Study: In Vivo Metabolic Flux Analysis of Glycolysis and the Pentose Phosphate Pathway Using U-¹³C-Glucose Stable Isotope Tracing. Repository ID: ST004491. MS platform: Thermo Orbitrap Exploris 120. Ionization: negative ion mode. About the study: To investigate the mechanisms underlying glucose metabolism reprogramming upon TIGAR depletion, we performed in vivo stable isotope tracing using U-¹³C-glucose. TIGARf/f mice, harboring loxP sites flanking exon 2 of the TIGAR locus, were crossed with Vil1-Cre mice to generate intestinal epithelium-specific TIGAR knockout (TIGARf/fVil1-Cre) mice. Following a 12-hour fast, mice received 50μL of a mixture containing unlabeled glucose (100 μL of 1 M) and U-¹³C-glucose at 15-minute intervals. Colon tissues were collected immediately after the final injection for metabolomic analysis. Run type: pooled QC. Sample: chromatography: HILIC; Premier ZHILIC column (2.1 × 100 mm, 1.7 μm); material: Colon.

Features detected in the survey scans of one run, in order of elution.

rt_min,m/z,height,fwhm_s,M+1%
0.48,533.289,8.9e5,6,33
0.48,230.997,8.8e5,1,-
0.48,485.327,7.8e5,4,-
0.48,313.239,7.4e5,4,28
0.48,534.356,6.4e5,4,-
0.48,309.170,6.1e5,3,-
0.48,93.009,4.5e5,1,-
0.48,162.982,4.1e5,1,-
0.48,628.198,3.9e5,5,-
0.48,245.012,3.4e5,2,-
0.48,201.023,3.2e5,2,-
0.48,379.249,3.2e5,5,-
0.48,234.117,2.8e5,1,-
0.48,664.381,2.6e5,3,-
0.48,220.147,2.2e5,1,-
0.48,750.565,2.0e5,4,-
0.48,786.529,8.7e5,5,38
0.48,469.296,7.7e5,5,-
0.48,315.254,5.6e5,4,-
0.48,298.130,5.4e5,25,-
0.48,135.045,4.2e5,1,-
0.48,227.165,4.1e5,2,-
0.48,265.181,3.9e5,3,-
0.48,151.040,3.8e5,1,-
0.48,478.258,3.6e5,7,-
0.48,441.301,3.2e5,4,46
0.48,226.007,2.9e5,2,-
0.48,774.565,2.4e5,2,-
0.48,435.252,2.2e5,17,-
0.48,564.367,2.1e5,4,-
0.49,563.347,1.0e6,5,42
0.49,557.289,8.2e5,4,40
0.49,605.365,4.8e5,6,-
0.49,776.581,3.9e5,4,-
0.49,183.139,3.2e5,4,-
0.49,479.264,3.2e5,3,-
0.49,503.265,3.1e5,5,-
0.49,567.368,2.5e5,4,-
0.49,556.277,1.7e6,5,17
0.49,457.332,7.9e5,6,-
0.49,532.276,5.1e5,5,-
0.49,594.377,3.3e5,4,-
0.49,409.110,3.0e5,2,-
0.49,283.191,2.5e5,6,-
0.49,466.321,2.3e5,5,-
0.49,481.277,2.3e5,5,-
0.49,193.123,2.2e5,1,-
0.49,627.350,2.0e5,5,-
0.50,859.534,1.5e6,4,-
0.50,300.102,5.5e5,2,-
0.50,368.105,5.4e5,1,-
0.50,607.381,5.1e5,4,-
0.50,861.548,4.9e5,6,-
0.50,490.329,4.2e5,5,-
0.50,395.124,3.6e5,2,-
0.50,237.150,3.1e5,4,-
0.50,291.138,2.7e5,1,-
0.50,254.140,2.5e5,5,-
0.50,165.979,2.0e5,1,-
0.50,557.355,1.2e6,5,-
0.50,473.327,8.3e5,5,39
0.50,269.139,7.4e5,3,23
0.50,501.322,4.4e5,4,-
0.50,149.010,3.8e5,1,-
0.50,201.150,2.8e5,3,-
0.50,138.588,2.8e5,3,-
0.50,255.052,2.4e5,2,-
0.50,530.325,2.4e5,5,-
0.50,154.947,2.3e5,3,-
0.50,98.949,2.1e5,1,-
0.51,414.213,1.3e6,3,20
0.51,215.165,1.3e6,2,11
0.51,540.367,1.1e6,5,-
0.51,220.101,6.2e5,2,-
0.51,532.341,5.9e5,4,-
0.51,567.386,3.6e5,4,-
0.51,458.336,3.6e5,4,-
0.51,501.300,2.9e5,4,-
0.51,153.019,2.8e5,1,-
0.51,169.123,2.8e5,3,-
0.51,535.360,2.6e5,4,-
0.51,72.993,2.2e5,2,-
0.51,652.456,2.2e5,2,-
0.51,531.273,1.6e6,5,-
0.51,603.350,6.8e5,6,-
0.51,497.288,6.4e5,5,-
0.51,494.325,5.7e5,4,-
0.51,566.346,5.4e5,6,-
0.51,561.331,4.7e5,5,-
0.51,488.314,3.9e5,6,-
0.51,505.257,2.9e5,3,-
0.51,1032.663,2.2e5,1,-
0.51,527.298,2.0e5,4,-
0.52,507.329,9.0e5,5,-
0.52,528.310,8.6e5,4,39
0.52,450.299,6.6e5,5,-
0.52,107.050,5.9e5,1,-
0.52,281.139,2.8e5,8,-
0.52,566.382,8.3e5,5,-
0.52,409.236,6.5e5,20,-
0.52,1049.678,5.7e5,4,-
0.52,297.134,4.1e5,2,-
0.52,349.202,3.9e5,2,-
0.52,535.315,3.2e5,4,-
0.52,576.331,3.0e5,5,-
0.52,562.224,2.9e5,4,-
0.52,487.343,2.7e5,3,-
0.52,265.075,2.3e5,2,-
0.52,580.235,7.9e5,3,29
0.52,690.338,6.4e5,1,-
0.52,253.047,6.3e5,1,-
0.52,541.370,5.4e5,3,-
0.52,405.143,4.2e5,2,-
0.52,203.002,3.4e5,1,-
0.52,1003.672,3.4e5,2,-
0.52,716.353,3.2e5,2,-
0.52,469.257,3.0e5,3,-
0.52,129.056,2.5e5,2,-
0.52,558.357,2.4e5,4,-
0.52,583.198,2.2e5,5,-
0.53,277.123,7.5e5,1,-
0.53,536.209,5.3e5,5,25
0.53,734.363,5.3e5,1,-
0.53,556.326,5.1e5,4,-
0.53,732.348,4.4e5,2,-
0.53,369.214,3.9e5,2,-
0.53,448.283,3.1e5,4,-
0.53,495.329,2.2e5,4,-
0.53,203.074,2.2e5,3,-
0.53,495.272,2.0e5,4,-
0.53,975.642,1.5e6,2,55
0.53,502.294,1.3e6,2,35
0.53,931.615,7.4e5,3,57
0.53,481.257,6.4e5,4,43
0.53,578.219,6.1e5,6,-
0.53,957.631,5.5e5,3,47
0.53,526.294,5.3e5,3,-
0.53,598.372,5.2e5,2,-
0.53,959.645,4.5e5,2,48
0.53,1001.656,4.3e5,3,-
0.53,492.309,4.3e5,2,-
0.53,434.268,4.3e5,2,-
0.53,498.262,3.4e5,3,-
0.53,285.207,3.3e5,3,-
0.53,270.207,3.0e5,2,-
0.53,463.343,2.9e5,2,-
0.53,451.305,2.7e5,5,-
0.53,915.584,2.4e5,3,-
0.53,241.145,2.4e5,9,-
0.53,486.298,2.0e5,5,-
0.54,143.108,1.7e6,1,-
0.54,329.233,1.6e6,2,30
0.54,973.626,1.3e6,2,55
0.54,233.118,1.2e6,1,-
0.54,129.019,1.0e6,1,-
0.54,450.207,9.7e5,1,30
0.54,360.196,9.0e5,1,-
0.54,947.610,8.8e5,2,63
0.54,274.112,8.7e5,1,-
0.54,99.009,8.1e5,1,-
0.54,466.330,7.3e5,2,-
0.54,570.341,7.2e5,3,33
0.54,199.134,5.9e5,2,-
0.54,211.134,4.6e5,3,-
0.54,375.034,4.6e5,2,-
0.54,233.097,4.2e5,1,-
0.54,832.535,4.1e5,2,-
0.54,85.029,3.6e5,1,-
0.54,287.223,3.6e5,2,-
0.54,959.610,3.5e5,2,50
0.54,788.508,3.5e5,2,-
0.54,301.123,3.4e5,1,-
0.54,251.129,3.3e5,2,-
0.54,830.519,3.0e5,2,-
0.54,933.595,2.9e5,1,48
0.54,275.023,2.7e5,1,-
0.54,327.218,2.6e5,2,-
0.54,397.259,2.5e5,1,-
0.54,961.625,2.5e5,3,-
0.54,225.150,2.4e5,4,-
0.54,999.642,2.3e5,3,-
0.54,474.262,2.2e5,2,-
0.54,485.291,2.2e5,2,-
0.54,326.234,2.0e5,2,-
0.54,553.206,2.0e5,4,-
0.54,221.082,1.6e6,1,-
0.54,203.082,1.4e6,2,-
0.54,187.134,1.2e6,2,-
0.54,565.302,1.2e6,1,-
0.54,165.092,9.4e5,1,-
0.54,334.211,8.6e5,4,-
0.54,271.207,6.3e5,2,-
0.54,177.092,6.0e5,1,-
0.54,335.223,6.0e5,2,-
0.54,422.268,5.8e5,2,34
0.54,189.129,5.7e5,2,-
0.54,202.054,4.5e5,1,-
0.54,260.096,4.0e5,1,-
0.54,449.327,3.7e5,2,-
0.54,804.503,3.4e5,1,-
0.54,408.252,3.3e5,3,-
0.54,550.315,3.3e5,4,-
0.54,317.212,3.1e5,1,-
0.54,971.610,3.0e5,3,-
0.54,227.129,2.9e5,2,-
0.54,499.267,2.7e5,2,-
0.54,931.581,2.6e5,1,-
0.54,387.254,2.2e5,2,-
0.54,995.611,2.2e5,3,-
0.54,111.009,2.1e5,1,-
0.54,229.145,2.0e5,2,-
0.55,93.035,1.9e6,2,-
0.55,296.082,1.3e6,1,-
0.55,369.228,8.5e5,2,25
0.55,487.306,7.1e5,2,-
0.55,551.255,6.3e5,2,-
0.55,329.190,5.9e5,1,-
0.55,79.957,4.9e5,4,-
0.55,914.649,4.9e5,2,59
0.55,438.263,4.8e5,2,-
0.55,185.118,3.5e5,2,-
0.55,870.587,3.2e5,1,-
0.55,257.176,2.8e5,1,-
0.55,828.576,2.4e5,2,-
0.55,503.338,2.3e5,1,-
0.55,668.324,2.2e5,1,-
0.55,270.117,2.2e5,1,-
0.55,912.633,2.2e5,2,-
0.55,579.222,2.1e5,5,-
0.55,301.157,2.0e5,1,-
0.55,405.265,1.2e6,3,30
0.55,783.578,9.3e5,1,61
0.55,489.322,8.6e5,3,-
0.55,427.262,6.9e5,2,-
0.55,496.304,5.8e5,4,39
0.55,424.247,3.2e5,2,-
0.55,331.249,3.2e5,2,-
0.55,663.318,3.0e5,3,-
0.55,498.290,2.8e5,3,-
0.55,190.087,2.8e5,2,-
0.55,844.571,2.1e5,2,-
0.56,465.286,6.7e5,2,-
0.56,487.273,3.1e5,2,-
0.56,429.259,2.6e5,2,-
0.56,652.323,2.4e5,14,-
0.57,522.284,5.5e5,38,-
0.57,504.263,3.7e5,5,-
0.59,112.986,5.7e5,1,-
0.59,636.349,3.8e5,17,-
0.59,190.034,3.6e5,3,-
0.60,134.895,1.9e6,4,-
0.60,558.323,3.2e5,17,-
0.60,136.892,5.4e5,15,-
0.60,109.030,3.2e5,2,-
0.61,531.305,2.0e5,21,-
0.61,112.986,9.7e5,2,-
0.62,480.301,3.8e5,2,-
0.62,73.029,4.4e5,1,-
0.62,125.036,2.5e5,3,-
0.62,95.025,2.0e5,3,-
0.63,135.895,2.5e5,10,-
0.64,134.895,1.7e6,2,-
0.64,530.302,6.2e5,18,-
0.65,557.320,1.3e6,20,-
0.66,85.004,5.7e5,34,-
0.67,241.083,1.1e6,6,-
0.68,277.060,2.4e5,5,-
0.69,168.989,5.2e5,11,-
0.71,247.028,4.4e5,4,-
0.71,171.103,3.2e5,12,-
0.71,73.030,4.6e5,22,-
0.72,174.023,5.3e5,1,-
0.72,239.031,5.3e5,4,-
0.72,222.028,2.3e5,17,-
0.72,162.903,2.5e5,2,-
0.73,173.987,2.1e5,2,-
0.74,137.024,2.5e5,3,-
0.74,491.239,2.3e5,15,23
0.76,154.947,4.8e5,14,-
0.77,172.958,3.3e5,11,-
0.77,200.014,6.8e5,3,8
0.78,129.056,8.3e5,3,-
0.78,111.020,1.9e6,1,-
0.80,129.056,7.1e5,2,-
0.80,182.046,3.2e5,4,-
0.80,243.044,2.2e5,7,-
0.80,279.081,2.1e5,9,-
0.81,606.353,1.2e6,3,33
0.81,269.009,2.0e5,3,-
0.81,632.368,2.0e5,2,29
0.81,634.384,3.8e5,3,38
0.81,321.095,3.0e5,9,-
0.81,245.029,2.0e5,2,-
0.82,129.056,8.4e5,1,9
0.82,112.023,1.0e6,2,-
0.83,311.223,2.4e5,13,-
0.84,116.929,1.5e6,5,-
0.84,217.018,6.5e5,3,8
0.86,233.013,6.4e5,3,8
0.86,232.859,3.7e5,1,-
0.88,227.067,7.8e5,3,11
0.88,168.989,4.3e5,3,-
0.89,263.044,3.3e5,4,-
0.89,259.046,2.6e5,4,12
0.89,149.061,5.6e5,2,-
0.90,189.034,2.4e5,4,-
0.91,149.061,5.8e5,1,13
0.91,546.282,4.6e5,14,-
0.91,117.929,2.1e5,21,-
0.92,168.989,4.6e5,16,-
0.93,223.036,1.5e6,3,10
0.93,136.004,2.3e5,3,-
0.93,233.013,9.0e5,2,11
0.93,146.966,3.6e5,11,-
0.93,526.305,3.5e5,25,-
0.93,562.255,3.3e5,13,-
0.93,194.906,3.2e5,9,-
0.94,150.989,2.0e5,3,-
0.97,293.055,3.6e5,3,14
0.98,212.020,2.5e5,3,-
0.99,257.078,1.1e6,4,12
0.99,619.289,1.0e6,29,-
0.99,80.965,5.1e5,2,-
0.99,243.171,2.5e5,4,-
0.99,212.002,1.7e6,2,10
1.00,597.305,5.3e5,30,-
1.00,254.013,4.6e5,2,10
1.00,599.320,1.5e6,38,32
1.00,154.947,9.4e5,7,-
1.00,172.958,6.7e5,12,-
1.00,595.289,4.5e5,27,34
1.00,196.994,4.1e5,7,-
1.00,178.984,2.0e5,6,-
1.01,232.925,4.1e5,5,-
1.01,620.292,3.5e5,28,-
1.02,159.030,2.0e5,3,-
1.02,621.305,3.6e5,35,-
1.02,612.412,2.2e5,4,-
1.03,162.077,3.3e5,3,7
1.05,333.113,3.6e5,8,15
1.05,129.019,2.9e5,3,-
1.05,124.991,2.4e5,2,-
1.05,149.987,2.2e5,3,-
1.05,176.998,2.0e5,4,-
1.06,233.013,4.8e5,3,10
1.07,146.966,3.7e5,2,-
1.08,134.895,5.6e5,2,-
1.08,139.076,4.1e5,3,11
1.08,119.976,3.3e5,8,-
1.09,369.228,1.0e6,14,23
1.09,87.009,5.1e5,3,-
1.09,146.966,4.0e5,4,-
1.09,115.040,3.7e5,3,-
1.09,135.051,6.6e5,2,-
1.10,175.018,5.2e5,3,-
1.10,218.997,2.7e5,2,-
1.11,134.895,5.6e5,2,-
1.12,541.172,1.0e6,4,22
1.12,119.976,3.9e5,4,-
1.12,227.997,3.7e5,3,-
1.12,540.176,3.0e5,4,-
1.12,383.028,2.4e5,5,-
1.12,366.015,8.2e5,4,-
1.12,533.186,6.2e5,3,21
1.12,489.283,5.0e5,8,-
1.12,141.017,4.8e5,26,-
1.12,329.085,3.6e5,5,-
1.12,135.044,3.4e5,4,-
1.12,73.030,3.3e5,23,-
1.12,117.929,2.4e5,7,-
1.12,80.917,2.4e5,4,-
1.12,78.919,2.3e5,6,-
1.12,572.291,2.0e5,22,23
1.13,382.030,3.6e5,5,-
1.13,571.289,7.3e5,28,-
1.13,505.257,3.4e5,9,-
1.13,572.219,3.2e5,14,-
1.13,236.093,2.0e5,5,16
1.14,492.258,2.2e5,9,-
1.15,134.895,4.9e5,6,-
1.15,168.989,4.2e5,8,-
1.17,467.301,5.3e5,14,-
1.18,503.268,3.3e5,11,-
1.20,194.906,3.1e5,9,-
1.20,84.951,3.9e5,1,-
1.21,82.954,1.1e6,2,-
1.22,154.947,5.2e5,2,-
1.22,146.966,4.9e5,6,-
1.23,154.947,5.4e5,2,-
1.24,217.003,1.4e6,27,-
1.25,147.030,4.6e5,2,5
1.25,133.992,2.0e5,3,-
1.25,153.031,2.2e5,1,-
1.27,140.035,3.8e5,1,-
1.27,347.047,2.0e5,3,-
1.27,116.929,1.8e6,15,-
1.27,150.023,9.3e5,1,-
1.27,328.040,4.4e5,4,8
1.27,344.014,3.2e5,4,-
1.27,80.965,2.1e5,3,-
